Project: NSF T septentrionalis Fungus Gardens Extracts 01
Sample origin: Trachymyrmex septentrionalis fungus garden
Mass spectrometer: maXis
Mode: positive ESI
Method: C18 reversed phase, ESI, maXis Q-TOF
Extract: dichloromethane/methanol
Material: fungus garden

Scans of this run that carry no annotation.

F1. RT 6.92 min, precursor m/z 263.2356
{"ms2": {"164.0250": 8, "178.0475": 11, "189.0680": 10, "199.1421": 7, "202.0806": 7, "205.0763": 8, "207.0981": 100, "208.1209": 12, "209.0913": 9, "217.0963": 7, "222.1276": 7, "229.0999": 7, "246.1284": 7, "261.1322": 7}}

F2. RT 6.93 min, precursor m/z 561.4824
{"ms2": {"293.2489": 14, "307.2660": 17, "315.2289": 19, "321.2740": 13, "405.3700": 21, "406.3665": 13, "417.3810": 16, "419.3794": 16, "431.3489": 13, "449.3633": 13, "463.3820": 18, "543.4648": 21, "544.4705": 19, "561.4830": 100}}

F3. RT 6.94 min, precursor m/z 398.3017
{"ms2": {"185.1308": 9, "211.1450": 17, "216.0919": 6, "217.0991": 10, "231.1191": 7, "245.0959": 9, "253.1936": 28, "298.2146": 6, "316.2257": 6, "319.1901": 7, "337.1981": 26, "355.2115": 7, "379.3098": 7, "398.3018": 100}}

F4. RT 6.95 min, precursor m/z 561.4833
{"ms2": {"210.1572": 16, "277.2150": 16, "287.1987": 21, "293.2428": 18, "307.2622": 24, "315.2292": 18, "321.2843": 17, "405.3721": 17, "419.3807": 18, "435.3413": 16, "463.3695": 14, "525.4696": 20, "543.4702": 24, "561.4800": 100}}

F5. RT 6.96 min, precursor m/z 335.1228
{"ms2": {"181.0633": 13, "195.1211": 24, "208.0717": 14, "215.1752": 20, "223.1109": 100, "224.1130": 62, "233.1495": 16, "251.1854": 25, "255.2090": 19, "265.2018": 15, "277.2025": 22, "333.2285": 28, "333.2576": 70, "333.3340": 12}}

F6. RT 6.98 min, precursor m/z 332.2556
{"ms2": {"173.0936": 6, "177.0900": 11, "194.1167": 39, "211.1626": 7, "227.0613": 8, "233.1484": 20, "234.1573": 12, "243.1231": 9, "245.1721": 6, "250.1769": 39, "251.1821": 7, "255.2076": 10, "276.1929": 8, "332.2555": 100}}

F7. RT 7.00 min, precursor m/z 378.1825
{"ms2": {"201.0856": 10, "211.1496": 9, "217.0979": 13, "239.1385": 11, "243.1034": 15, "244.1078": 100, "245.1115": 17, "246.1142": 14, "252.2372": 9, "276.1875": 11, "311.2952": 18, "330.2840": 10, "360.1697": 48, "361.1759": 22}}

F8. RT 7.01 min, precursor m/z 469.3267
{"ms2": {"191.1450": 11, "219.1842": 30, "220.1878": 16, "229.1573": 15, "235.1751": 16, "246.2090": 10, "283.1798": 10, "301.2154": 25, "317.2025": 15, "347.2590": 10, "424.3266": 16, "449.1637": 13, "467.2827": 14, "469.3278": 100}}

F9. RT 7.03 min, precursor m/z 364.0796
{"ms2": {"183.0794": 13, "194.0101": 5, "209.0652": 8, "216.0891": 7, "219.1067": 5, "260.0179": 39, "262.0117": 5, "282.2199": 13, "286.0280": 19, "287.0417": 11, "288.0329": 9, "289.1654": 5, "362.1895": 44, "364.0799": 100}}

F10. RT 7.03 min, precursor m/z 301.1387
{"ms2": {"169.1066": 15, "181.0674": 13, "192.0968": 16, "195.0777": 19, "197.1297": 41, "202.0768": 13, "211.1477": 13, "223.1112": 100, "224.1107": 21, "254.1961": 18, "254.2827": 14, "255.2087": 15, "257.2249": 18, "283.2033": 18}}

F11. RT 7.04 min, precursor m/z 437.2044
{"ms2": {"167.9930": 28, "177.0130": 19, "189.0908": 21, "240.9972": 17, "261.0359": 25, "297.0597": 100, "298.0675": 21, "315.0655": 42, "353.1228": 59, "371.0060": 30, "389.0186": 33, "409.1842": 42, "421.1552": 20, "427.0638": 20}}

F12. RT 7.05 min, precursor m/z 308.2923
{"ms2": {"167.9929": 17, "198.1856": 26, "203.1773": 13, "227.1994": 15, "239.1027": 19, "240.1152": 17, "253.1167": 46, "255.1363": 100, "255.3209": 14, "256.1409": 22, "266.2837": 13, "271.0827": 19, "297.0726": 22, "308.2915": 23}}

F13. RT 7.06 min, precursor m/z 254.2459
{"ms2": {"172.1692": 100, "173.1715": 24, "174.1803": 3, "178.0798": 3, "213.1639": 3, "254.2464": 25}}

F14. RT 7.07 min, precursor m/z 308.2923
{"ms2": {"167.9748": 10, "179.9974": 17, "186.1309": 12, "192.0843": 13, "192.1821": 12, "195.1185": 12, "224.2003": 11, "255.1356": 100, "255.2127": 16, "256.1365": 13, "263.1948": 10, "271.0825": 10, "290.3033": 18, "308.2945": 41}}

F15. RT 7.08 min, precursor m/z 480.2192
{"ms2": {"167.9913": 51, "193.1597": 8, "231.2068": 14, "241.1906": 8, "249.2235": 16, "250.0725": 23, "259.2080": 8, "277.2129": 16, "295.2259": 17, "304.0795": 100, "305.0858": 11, "322.0919": 55, "354.2463": 8, "462.2045": 12}}

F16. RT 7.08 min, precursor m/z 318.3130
{"ms2": {"173.1330": 22, "191.0917": 21, "199.1454": 50, "201.1650": 21, "217.1545": 23, "226.2520": 64, "227.2552": 45, "235.0674": 23, "243.1167": 24, "243.1696": 30, "243.2147": 36, "255.2075": 41, "256.2094": 22, "318.3140": 100}}

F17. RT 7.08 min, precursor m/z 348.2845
{"ms2": {"202.0779": 43, "203.0831": 19, "215.0778": 32, "216.0936": 52, "220.0775": 24, "228.0929": 19, "228.2044": 20, "231.1160": 100, "243.2126": 19, "258.1096": 18, "287.1110": 19, "294.1555": 20, "346.2506": 21, "348.2856": 28}}

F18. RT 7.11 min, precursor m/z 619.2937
{"ms2": {"199.1477": 2, "273.1804": 2, "301.1509": 3, "319.2282": 4, "341.2069": 2, "343.1636": 2, "343.2182": 3, "422.0957": 2, "460.7606": 1, "501.2746": 1, "521.3576": 2, "575.3040": 2, "577.3416": 2, "619.2945": 100}}

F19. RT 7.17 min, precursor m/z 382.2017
{"ms2": {"191.1434": 100, "193.1897": 21, "199.1462": 29, "210.0544": 28, "211.1065": 28, "223.1411": 22, "228.0703": 24, "251.1875": 21, "289.0232": 22, "315.2339": 23, "332.1531": 23, "359.1245": 30, "377.1406": 57, "378.1352": 46}}

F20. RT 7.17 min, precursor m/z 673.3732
{"ms2": {"211.1304": 27, "217.1052": 69, "229.1426": 31, "255.1556": 100, "256.1618": 42, "273.1679": 28, "345.1543": 42, "375.2487": 57, "376.2522": 35, "377.2601": 48, "401.2126": 90, "445.2414": 72, "611.1343": 26, "673.3713": 59}}

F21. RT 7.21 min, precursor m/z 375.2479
{"ms2": {"183.1176": 4, "187.1464": 3, "212.1096": 3, "219.2085": 3, "235.1420": 5, "239.2375": 3, "241.0834": 3, "241.1413": 3, "247.1062": 2, "250.1702": 5, "260.0148": 3, "359.1017": 2, "373.2642": 3, "375.2474": 100}}

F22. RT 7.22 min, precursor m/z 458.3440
{"ms2": {"184.0432": 10, "191.1079": 12, "191.1372": 9, "235.1644": 10, "247.2054": 100, "248.2071": 32, "263.1048": 9, "267.0975": 9, "283.1215": 9, "291.2321": 41, "344.1552": 15, "393.2663": 8, "455.2792": 26, "456.2745": 28}}

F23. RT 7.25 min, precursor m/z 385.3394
{"ms2": {"268.2975": 100, "269.3015": 14, "282.3135": 7, "292.2987": 25, "293.2831": 10, "310.3072": 40, "311.3098": 17, "312.2998": 5}}

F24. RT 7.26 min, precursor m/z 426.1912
{"ms2": {"184.0377": 17, "198.0536": 12, "210.0554": 37, "228.0641": 17, "239.1752": 16, "254.1948": 16, "272.0577": 97, "283.2489": 12, "299.2412": 12, "308.2919": 11, "309.2769": 100, "310.2869": 20, "382.1949": 15, "393.1938": 12}}

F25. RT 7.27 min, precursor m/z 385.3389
{"ms2": {"212.2310": 4, "215.0816": 9, "236.2484": 3, "237.1274": 3, "268.2980": 100, "269.2991": 15, "282.3129": 12, "292.2968": 25, "293.2842": 11, "310.3080": 45, "311.3024": 17, "325.3088": 4}}

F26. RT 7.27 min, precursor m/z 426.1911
{"ms2": {"184.0400": 39, "210.0596": 27, "211.0606": 15, "212.0491": 14, "227.0634": 15, "228.0666": 17, "254.1712": 23, "272.0584": 66, "297.2239": 14, "309.2731": 100, "327.2626": 18, "382.2022": 20, "391.2941": 24, "424.3461": 13}}

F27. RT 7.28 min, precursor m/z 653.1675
{"ms2": {"313.1285": 9, "331.2177": 9, "351.1956": 24, "548.1031": 13, "550.1168": 14, "567.1541": 9, "593.1463": 100, "594.1489": 22, "595.1443": 53, "596.1520": 22, "597.1504": 17, "650.4340": 9, "651.3199": 35, "651.4816": 18}}

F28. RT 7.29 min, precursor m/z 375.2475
{"ms2": {"175.0735": 22, "185.1289": 11, "201.0861": 8, "201.1010": 7, "206.0992": 6, "209.1308": 6, "211.1470": 7, "257.0875": 7, "273.1034": 7, "274.0273": 6, "286.1612": 6, "300.0406": 8, "311.2320": 7, "375.2447": 100}}

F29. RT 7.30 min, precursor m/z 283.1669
{"ms2": {"171.0771": 47, "179.0844": 51, "181.0988": 100, "183.0782": 62, "191.0810": 46, "195.1139": 50, "197.9494": 44, "199.0744": 36, "200.1082": 44, "207.1131": 47, "209.0938": 37, "225.1292": 37, "237.1558": 38, "267.1334": 47}}

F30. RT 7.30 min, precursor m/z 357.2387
{"ms2": {"173.1367": 18, "181.1007": 27, "195.0820": 31, "199.1436": 16, "201.0917": 16, "201.1594": 19, "202.0677": 17, "211.1453": 19, "233.1489": 100, "246.2478": 22, "253.2038": 17, "276.2700": 17, "328.0992": 17, "331.1371": 19}}

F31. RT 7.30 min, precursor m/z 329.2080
{"ms2": {"171.0838": 11, "187.1104": 100, "188.1129": 19, "199.1093": 16, "209.1301": 8, "211.1083": 5, "213.1271": 41, "214.1345": 7, "215.1391": 5, "227.1436": 22, "227.1758": 4, "240.2666": 14, "269.1893": 8, "313.2147": 4}}

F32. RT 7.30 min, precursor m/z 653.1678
{"ms2": {"327.2289": 13, "351.1878": 100, "351.2323": 18, "352.1959": 19, "363.2831": 62, "364.0685": 19, "367.1797": 13, "593.1467": 66, "594.1493": 36, "595.1376": 69, "596.1485": 18, "597.1472": 14, "651.3204": 36, "651.4562": 14}}

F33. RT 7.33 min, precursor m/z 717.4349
{"ms2": {"193.1184": 15, "211.1314": 100, "212.1362": 15, "229.1418": 54, "230.1418": 17, "243.1554": 16, "311.2569": 9, "339.1729": 12, "357.1873": 13, "439.2696": 15, "448.1706": 13, "457.2708": 10, "575.4993": 93, "576.4990": 48}}

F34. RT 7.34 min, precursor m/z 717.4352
{"ms2": {"193.1212": 9, "211.1295": 60, "212.1342": 15, "216.0959": 7, "229.1397": 42, "265.2479": 7, "339.1710": 14, "418.2677": 8, "421.2477": 10, "422.2917": 9, "439.2755": 8, "448.1707": 8, "575.4957": 100, "576.5002": 35}}

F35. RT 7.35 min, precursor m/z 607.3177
{"ms2": {"243.1314": 4, "245.0761": 54, "246.0808": 11, "315.1535": 100, "315.2269": 14, "316.1579": 21, "316.2277": 4}}

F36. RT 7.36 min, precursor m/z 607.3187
{"ms2": {"245.0770": 42, "246.0782": 6, "315.1530": 100, "315.2247": 5, "316.1578": 13}}

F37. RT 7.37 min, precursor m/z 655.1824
{"ms2": {"340.2612": 12, "523.1300": 5, "593.1432": 10, "595.1609": 100, "596.1680": 38, "597.1602": 63, "598.1655": 17, "599.1683": 10, "626.1484": 14, "627.1517": 7, "627.1844": 8, "628.1436": 11, "629.1384": 5, "655.1819": 9}}

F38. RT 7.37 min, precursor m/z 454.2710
{"ms2": {"215.1373": 6, "238.0967": 7, "239.1014": 6, "239.1413": 100, "240.1485": 14, "242.9622": 4, "247.1033": 5, "249.1324": 4, "249.1614": 5, "263.1391": 5, "278.0363": 4, "303.1373": 6, "393.1970": 4, "427.3188": 4}}

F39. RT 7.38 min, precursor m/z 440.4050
{"ms2": {"228.0611": 3, "283.2603": 60, "284.2635": 14, "300.2849": 10, "340.3176": 100, "341.3203": 26, "342.3172": 3, "407.3222": 3, "425.3291": 4, "440.4044": 18}}

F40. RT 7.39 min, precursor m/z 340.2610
{"ms2": {"199.9648": 7, "258.1836": 65, "259.1872": 14, "340.2609": 100}}

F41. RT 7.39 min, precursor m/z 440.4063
{"ms2": {"283.2611": 63, "284.2623": 10, "300.2880": 19, "340.3185": 100, "341.3218": 29, "440.4064": 14}}

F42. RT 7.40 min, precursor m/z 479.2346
{"ms2": {"167.9932": 23, "263.1240": 100, "264.1294": 6, "265.1291": 5, "267.1104": 5, "277.0630": 6, "310.1229": 30, "381.2521": 12, "385.2300": 32, "397.2025": 4, "413.3751": 4, "432.2342": 12, "433.2315": 9, "477.3178": 19}}

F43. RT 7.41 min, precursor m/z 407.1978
{"ms2": {"191.1418": 100, "192.1447": 10, "223.1073": 24, "225.0861": 26, "239.1432": 58, "240.1423": 13, "251.1031": 71, "252.1040": 8, "303.1369": 86, "304.1422": 22, "329.1498": 58, "374.1199": 9, "404.3440": 10, "407.1983": 16}}

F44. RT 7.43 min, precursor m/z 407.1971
{"ms2": {"191.1428": 18, "199.0740": 15, "223.1069": 9, "225.0906": 42, "226.0944": 16, "239.1414": 24, "240.1431": 17, "251.1050": 100, "252.1048": 14, "303.1363": 86, "304.1367": 12, "329.1572": 24, "345.2207": 11, "407.2018": 20}}

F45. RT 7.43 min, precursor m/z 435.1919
{"ms2": {"193.1231": 8, "198.9579": 8, "206.0050": 8, "218.0930": 8, "220.0973": 10, "280.0795": 9, "291.2294": 9, "293.1431": 11, "304.2217": 8, "358.3213": 8, "360.0737": 11, "400.3148": 10, "422.2126": 8, "433.2905": 100}}

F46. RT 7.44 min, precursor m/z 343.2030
{"ms2": {"187.1086": 38, "194.1066": 8, "195.1150": 10, "205.0929": 9, "206.1066": 9, "208.0847": 8, "213.0880": 9, "223.1076": 10, "229.0997": 8, "247.1501": 11, "265.1560": 100, "266.1620": 15, "341.2685": 14, "343.2036": 21}}

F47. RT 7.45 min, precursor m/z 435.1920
{"ms2": {"167.9910": 12, "195.0313": 7, "197.9489": 7, "231.1907": 7, "239.1086": 7, "256.2069": 8, "258.1374": 9, "266.1588": 8, "279.1064": 13, "293.1466": 11, "294.1558": 7, "361.1637": 8, "393.1471": 8, "433.2854": 100}}

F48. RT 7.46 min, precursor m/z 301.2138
{"ms2": {"172.1230": 26, "173.1293": 27, "175.1515": 28, "192.1709": 22, "201.1630": 98, "205.1244": 37, "213.1562": 31, "215.1778": 29, "217.1204": 27, "220.1654": 42, "242.2436": 25, "255.2059": 100, "257.2219": 55, "299.1415": 37}}

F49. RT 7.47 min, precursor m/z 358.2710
{"ms2": {"190.1014": 8, "191.1420": 100, "192.1446": 36, "195.0841": 9, "199.1040": 13, "208.1143": 22, "225.0897": 8, "226.1492": 8, "277.2689": 9, "308.2395": 8, "312.1804": 10, "325.2144": 11, "356.1107": 18, "356.2181": 9}}

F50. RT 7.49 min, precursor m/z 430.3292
{"ms2": {"191.1406": 93, "192.1456": 28, "197.1380": 27, "209.1277": 21, "213.1591": 21, "217.1229": 23, "253.1931": 100, "254.1932": 37, "255.2061": 63, "262.0308": 67, "271.2043": 56, "287.2373": 30, "293.1345": 28, "412.3239": 24}}

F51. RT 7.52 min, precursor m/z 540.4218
{"ms2": {"283.2599": 27, "284.2574": 4, "300.2850": 3, "340.3177": 100, "341.3228": 21, "342.3175": 3, "366.3295": 6, "540.4251": 10}}

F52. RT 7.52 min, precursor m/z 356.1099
{"ms2": {"171.1159": 6, "175.1036": 10, "176.1179": 7, "189.1248": 19, "191.1405": 14, "254.2475": 7, "268.0773": 8, "292.2170": 6, "300.0493": 60, "301.1615": 7, "302.0476": 10, "321.0688": 6, "337.2110": 7, "356.1110": 100}}

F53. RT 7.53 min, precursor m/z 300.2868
{"ms2": {"185.1285": 32, "187.1530": 18, "189.1578": 15, "193.0981": 23, "195.0847": 16, "198.1367": 24, "203.1445": 17, "205.0966": 22, "223.1114": 100, "224.1141": 59, "233.1546": 18, "243.1194": 19, "255.2070": 24, "282.2729": 42}}

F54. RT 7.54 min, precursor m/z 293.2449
{"ms2": {"167.9917": 51, "173.1338": 100, "175.1559": 50, "177.1299": 50, "188.1475": 55, "194.1030": 56, "205.1610": 77, "213.1644": 86, "217.2014": 49, "219.2047": 66, "243.2131": 70, "261.2113": 53, "261.2299": 47, "276.0771": 90}}

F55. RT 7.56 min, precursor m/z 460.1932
{"ms2": {"167.9939": 34, "187.1449": 27, "189.1621": 25, "201.1647": 63, "213.1618": 16, "229.1996": 21, "275.1987": 30, "287.2348": 17, "293.2070": 100, "294.2103": 21, "295.2365": 21, "441.3669": 18, "457.2872": 23, "458.2939": 17}}

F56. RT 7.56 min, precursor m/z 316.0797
{"ms2": {"166.9860": 7, "178.0783": 5, "179.9959": 7, "196.0896": 4, "216.1489": 5, "224.0831": 4, "233.0200": 6, "235.0903": 7, "236.1517": 6, "239.1003": 17, "260.0179": 100, "261.0228": 17, "301.1779": 4, "316.0770": 39}}

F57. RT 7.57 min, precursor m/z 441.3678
{"ms2": {"187.1470": 56, "189.1618": 53, "191.1762": 100, "199.1522": 41, "201.1611": 59, "217.1964": 46, "229.1920": 40, "237.0884": 48, "239.1050": 59, "253.2025": 36, "255.2077": 33, "295.0883": 41, "317.1729": 31, "340.3192": 37}}

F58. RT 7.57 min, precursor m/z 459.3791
{"ms2": {"175.1478": 29, "187.1463": 38, "189.1643": 28, "191.1770": 50, "201.1620": 100, "215.1791": 34, "229.1907": 29, "245.2294": 30, "257.1920": 29, "293.2076": 67, "295.2402": 70, "313.2485": 40, "325.2823": 43, "457.2844": 53}}

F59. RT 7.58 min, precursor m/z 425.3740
{"ms2": {"167.9930": 31, "187.1072": 10, "187.1472": 15, "189.1634": 18, "191.1785": 30, "201.1610": 11, "203.1757": 20, "211.1462": 10, "217.1977": 10, "257.2241": 12, "262.0302": 100, "407.3600": 9, "423.3228": 8, "425.3745": 27}}

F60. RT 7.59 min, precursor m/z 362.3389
{"ms2": {"182.1544": 44, "208.1690": 26, "210.1821": 28, "224.1951": 38, "232.1217": 27, "245.2250": 93, "250.2211": 32, "252.2340": 29, "263.2320": 29, "283.2624": 32, "284.1613": 30, "340.3190": 45, "360.2486": 30, "362.3337": 100}}
